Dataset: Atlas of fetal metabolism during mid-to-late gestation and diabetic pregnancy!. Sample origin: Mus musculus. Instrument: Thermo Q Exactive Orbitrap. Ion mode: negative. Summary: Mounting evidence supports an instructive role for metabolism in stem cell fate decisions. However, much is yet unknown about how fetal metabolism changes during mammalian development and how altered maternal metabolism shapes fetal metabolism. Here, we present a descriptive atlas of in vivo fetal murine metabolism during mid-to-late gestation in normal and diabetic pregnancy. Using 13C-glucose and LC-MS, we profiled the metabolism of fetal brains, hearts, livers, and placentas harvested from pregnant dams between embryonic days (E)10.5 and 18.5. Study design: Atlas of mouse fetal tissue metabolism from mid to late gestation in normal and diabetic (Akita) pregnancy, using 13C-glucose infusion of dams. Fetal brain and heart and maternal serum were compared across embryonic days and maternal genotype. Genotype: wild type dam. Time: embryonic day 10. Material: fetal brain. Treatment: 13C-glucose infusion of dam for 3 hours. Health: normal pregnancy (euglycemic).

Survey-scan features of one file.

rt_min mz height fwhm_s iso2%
7.84 170.0448 2.6e4 34 -
7.84 129.5396 2.2e4 18 -
7.84 110.0234 2.0e4 107 -
7.89 289.0698 2.2e5 21 -
7.89 183.0276 1.1e5 25 -
7.89 306.1335 1.1e5 24 -
7.89 291.0766 1.1e5 21 -
7.89 307.1139 1.0e5 27 -
7.89 193.0343 7.5e4 21 -
7.89 290.0730 7.4e4 21 -
7.89 163.0512 6.0e4 18 -
7.89 301.1146 5.9e4 21 -
7.89 294.0750 4.6e4 21 -
7.89 162.0474 4.2e4 40 -
7.89 214.1296 4.1e4 15 -
7.89 544.1662 4.1e4 12 -
7.89 144.0653 4.1e4 30 -
7.89 180.0290 3.6e4 15 -
7.89 192.0688 2.9e4 15 -
7.89 295.0929 2.8e4 12 -
7.89 328.1274 2.7e4 12 -
7.89 88.0026 2.6e4 66 -
7.89 217.0579 2.2e4 12 -
7.94 147.0417 2.2e5 15 -
7.94 148.0984 1.4e5 24 -
7.94 96.9794 1.3e5 15 -
7.94 244.1030 1.3e5 18 -
7.94 147.0945 1.1e5 21 -
7.94 182.9914 1.1e5 21 -
7.94 146.0356 9.9e4 21 -
7.94 182.9379 9.5e4 18 -
7.94 361.1009 8.4e4 18 -
7.94 294.1017 7.0e4 18 -
7.94 201.0588 6.8e4 18 -
7.94 317.0869 6.4e4 31 -
7.94 204.0504 5.9e4 21 -
7.94 469.1247 5.4e4 15 -
7.94 637.1912 5.0e4 18 -
7.94 672.2071 4.3e4 15 -
7.94 292.0667 3.9e4 15 -
